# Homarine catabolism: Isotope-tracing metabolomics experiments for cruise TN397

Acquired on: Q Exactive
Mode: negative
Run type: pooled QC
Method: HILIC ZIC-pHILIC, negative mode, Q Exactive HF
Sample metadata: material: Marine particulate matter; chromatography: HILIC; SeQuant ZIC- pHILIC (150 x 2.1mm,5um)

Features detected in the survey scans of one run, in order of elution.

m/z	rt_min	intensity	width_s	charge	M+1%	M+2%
283.1190	2.19	1.4e5	10	-	-	-
199.0611	2.20	1.8e5	8	-	-	-
201.0773	2.20	1.1e5	39	-	-	-
218.1047	2.20	4.9e4	15	-	-	-
237.1244	2.22	3.8e5	134	-	-	-
93.0178	2.22	3.0e5	5	-	-	-
61.0045	2.22	1.3e5	10	-	-	-
156.9957	2.22	9.4e4	5	-	-	-
131.0705	2.22	6.0e4	5	-	-	-
92.0205	2.23	4.5e5	5	-	-	-
201.1242	2.23	2.4e5	14	-	-	-
117.0197	2.23	1.2e5	12	-	-	-
61.0358	2.23	1.1e5	10	-	-	-
225.1607	2.23	7.3e4	6	-	-	-
158.0815	2.25	7.5e4	5	-	-	-
150.0011	2.26	3.1e5	5	-	-	-
187.0611	2.26	2.4e5	10	-	-	-
159.1019	2.26	1.7e5	4	-	-	-
173.0453	2.26	1.7e5	6	-	-	-
94.0400	2.26	1.0e5	15	-	-	-
152.9855	2.26	6.7e4	8	-	-	-
155.0351	2.26	6.1e4	12	-	-	-
357.0621	2.28	5.4e5	4	-	-	-
122.0349	2.28	5.2e5	30	-	-	-
117.0547	2.28	3.6e5	4	-	-	-
187.1084	2.28	3.5e5	5	-	-	-
111.0077	2.28	1.7e5	4	-	-	-
231.1350	2.28	1.6e5	9	-	-	-
186.1132	2.28	1.5e5	5	-	-	-
245.0671	2.28	1.5e5	5	-	-	-
99.0441	2.28	1.5e5	5	-	-	-
221.0678	2.28	1.2e5	4	-	-	-
258.1462	2.28	1.2e5	5	-	-	-
113.0234	2.28	1.2e5	9	-	-	-
143.0352	2.28	9.4e4	45	-	-	-
108.0444	2.28	9.2e4	12	-	-	-
187.0974	2.28	9.0e4	5	-	-	-
417.2289	2.28	8.8e4	7	-	-	-
179.0570	2.28	8.7e4	24	-	-	-
176.0936	2.28	7.7e4	21	-	-	-
217.0720	2.28	6.1e4	10	-	-	-
79.9562	2.28	5.8e4	11	-	-	-
111.0440	2.28	5.8e4	5	-	-	-
237.0893	2.28	5.7e4	9	-	-	-
191.0566	2.28	5.5e4	20	-	-	-
139.0615	2.28	5.3e4	11	-	-	-
129.0547	2.29	4.2e5	5	-	-	-
99.0077	2.29	2.0e5	5	-	-	-
207.1025	2.29	1.9e5	5	-	-	-
289.0934	2.29	1.7e5	5	-	-	-
216.1076	2.29	7.1e4	7	-	-	-
139.9372	2.29	5.4e4	13	-	-	-
251.1045	2.31	7.5e4	6	-	-	-
85.0283	2.32	5.2e5	5	-	-	-
210.0592	2.34	1.9e5	22	-	-	-
102.0549	2.34	1.8e5	138	-	-	-
141.0006	2.34	1.1e5	19	-	-	-
214.0802	2.34	8.3e4	25	-	-	-
96.0192	2.34	5.6e4	16	-	-	-
93.0195	2.36	8.4e4	12	-	-	-
74.9926	2.36	8.4e4	22	-	-	-
61.0095	2.36	5.2e4	8	-	-	-
90.9702	2.37	7.8e4	18	-	-	-
196.0624	2.37	6.4e4	11	-	-	-
169.0976	2.40	2.2e5	28	-	-	-
61.9981	2.40	1.3e5	74	-	-	-
61.0046	2.40	1.3e5	15	-	-	-
134.0461	2.40	7.5e4	28	-	-	-
165.0407	2.40	5.3e4	19	-	-	-
228.0698	2.40	5.2e4	25	-	-	-
61.0011	2.42	4.5e5	6	-	-	-
157.0114	2.42	6.7e4	19	-	-	-
211.9121	2.42	5.0e4	5	-	-	-
61.0173	2.43	5.1e5	5	-	-	-
158.0075	2.43	2.8e5	133	-	-	-
137.0347	2.43	1.6e5	23	-	-	-
82.9598	2.43	7.7e4	33	-	-	-
215.0094	2.43	4.4e4	14	-	-	-
117.0910	2.45	5.6e4	7	-	-	-
154.9978	2.48	7.6e4	8	-	-	-
112.0142	2.48	6.7e4	86	-	-	-
115.0058	2.48	5.6e4	50	-	-	-
213.0886	2.51	1.2e5	6	-	-	-
80.0107	2.51	4.3e4	8	-	-	-
61.0173	2.52	3.9e5	5	-	-	-
122.0237	2.52	2.6e5	7	-	-	-
207.0877	2.52	6.1e4	6	-	-	-
85.0032	2.52	4.5e4	7	-	-	-
214.0808	2.54	1.0e5	18	-	-	-
68.0242	2.54	9.5e4	71	-	-	-
117.0189	2.55	6.5e4	11	-	-	-
151.0505	2.55	4.9e4	13	-	-	-
122.0238	2.57	2.9e5	11	-	-	-
265.1297	2.57	4.8e4	15	-	-	-
222.9699	2.58	4.7e4	27	-	-	-
227.2017	2.58	4.4e4	9	-	-	-
124.0588	2.60	5.0e4	4	-	-	-
257.9391	2.60	4.6e4	7	-	-	-
158.0716	2.61	9.1e4	10	-	-	-
169.0513	2.61	5.9e4	21	-	-	-
143.0351	2.61	5.8e4	20	-	-	-
213.0889	2.64	9.3e4	9	-	-	-
146.0544	2.64	8.5e4	16	-	-	-
117.0196	2.64	7.9e4	12	-	-	-
61.0430	2.64	6.2e4	24	-	-	-
61.0093	2.64	5.8e4	18	-	-	-
218.1047	2.64	5.2e4	6	-	-	-
159.0305	2.64	4.4e4	7	-	-	-
114.9352	2.66	1.7e5	14	-	-	-
337.9067	2.66	7.3e4	10	-	-	-
134.0544	2.67	4.6e4	6	-	-	-
154.0614	2.69	4.8e4	9	-	-	-
311.1692	2.69	4.3e4	5	-	-	-
147.0556	2.69	4.2e4	16	-	-	-
80.0107	2.71	4.9e4	5	-	-	-
132.0194	2.72	4.5e4	9	-	-	-
122.0349	2.74	4.2e5	12	-	-	-
119.0353	2.74	9.3e4	10	-	-	-
201.0889	2.74	6.0e4	22	-	-	-
178.0615	2.74	5.1e4	16	-	-	-
157.0114	2.74	4.4e4	11	-	-	-
61.2216	2.74	4.3e4	8	-	-	-
96.0192	2.75	5.9e4	9	-	-	-
224.0941	2.75	4.8e4	12	-	-	-
237.0894	2.75	4.6e4	13	-	-	-
152.0344	2.75	4.6e4	6	-	-	-
221.1546	2.78	7.1e4	33	-	-	-
121.0513	2.80	3.8e5	5	-	-	-
126.9518	2.80	4.4e4	5	-	-	-
61.0174	2.81	4.0e5	6	-	-	-
137.9396	2.83	3.3e5	126	-	-	-
473.2830	2.83	6.3e4	20	-	-	-
146.9651	2.84	4.4e4	6	-	-	-
196.9102	2.86	5.8e4	6	-	-	-
61.0088	2.86	5.7e4	41	-	-	-
170.9962	2.87	8.6e4	33	-	-	-
99.0076	2.87	6.2e4	17	-	-	-
99.0553	2.87	5.2e4	6	-	-	-
304.0791	2.89	5.0e4	14	-	-	-
117.0546	2.89	4.5e4	34	-	-	-
91.0389	2.90	6.2e4	123	-	-	-
61.0269	2.92	1.1e5	44	-	-	-
227.2017	2.92	5.3e4	7	-	-	-
311.1691	2.92	5.2e4	25	-	-	-
95.9749	2.93	7.6e4	67	-	-	-
74.9927	2.93	6.3e4	25	-	-	-
187.1084	2.93	5.3e4	10	-	-	-
133.9908	2.95	1.1e5	16	-	-	-
61.0270	2.95	8.5e4	18	-	-	-
109.9409	2.95	6.0e4	47	-	-	-
61.0051	2.96	7.1e4	5	-	-	-
94.0035	3.01	7.1e4	10	-	-	-
180.0773	3.03	4.8e4	16	-	-	-
122.0349	3.04	5.0e5	13	-	-	-
89.0134	3.04	4.3e5	4	-	-	-
116.0244	3.04	3.7e5	15	-	-	-
135.0667	3.04	3.0e5	14	-	-	-
189.0777	3.04	2.4e5	26	-	-	-
160.0509	3.04	2.2e5	9	-	-	-
133.0398	3.04	1.9e5	10	-	-	-
173.0458	3.04	1.7e5	25	-	-	-
119.0241	3.04	1.7e5	18	-	-	-
164.0822	3.04	1.6e5	4	-	-	-
184.0623	3.04	1.5e5	13	-	-	-
210.0784	3.04	1.5e5	10	-	-	-
156.0559	3.04	1.5e5	8	-	-	-
225.0892	3.04	1.4e5	5	-	-	-
183.0672	3.04	1.3e5	5	-	-	-
142.0402	3.04	1.3e5	17	-	-	-
149.0824	3.04	1.2e5	5	-	-	-
199.0734	3.04	1.2e5	8	-	-	-
174.0666	3.04	1.1e5	16	-	-	-
201.0889	3.04	1.0e5	10	-	-	-
188.0573	3.04	9.4e4	17	-	-	-
196.0624	3.04	9.2e4	27	-	-	-
203.0935	3.04	9.0e4	30	-	-	-
176.0825	3.04	9.0e4	4	-	-	-
230.1047	3.04	8.7e4	9	-	-	-
92.0130	3.04	7.6e4	7	-	-	-
110.0713	3.04	7.2e4	9	-	-	-
172.0511	3.04	7.0e4	6	-	-	-
151.0505	3.04	6.3e4	20	-	-	-
182.0466	3.04	6.0e4	8	-	-	-
134.0462	3.04	5.8e4	23	-	-	-
218.1047	3.04	5.3e4	15	-	-	-
189.0890	3.04	5.1e4	10	-	-	-
176.0572	3.04	5.1e4	5	-	-	-
137.0711	3.04	5.0e4	7	-	-	-
82.0480	3.04	4.9e4	17	-	-	-
158.0352	3.04	4.5e4	7	-	-	-
176.0935	3.04	4.3e4	29	-	-	-
61.0366	3.06	7.1e4	21	-	-	-
199.1699	3.06	6.2e4	31	-	-	-
199.0619	3.06	4.8e4	6	-	-	-
214.0788	3.06	4.4e4	12	-	-	-
136.9904	3.07	5.0e4	16	-	-	-
125.0347	3.10	4.8e5	28	-	-	-
228.0889	3.10	8.2e4	20	-	-	-
241.0837	3.10	7.3e4	30	-	-	-
179.0569	3.10	6.0e4	42	-	-	-
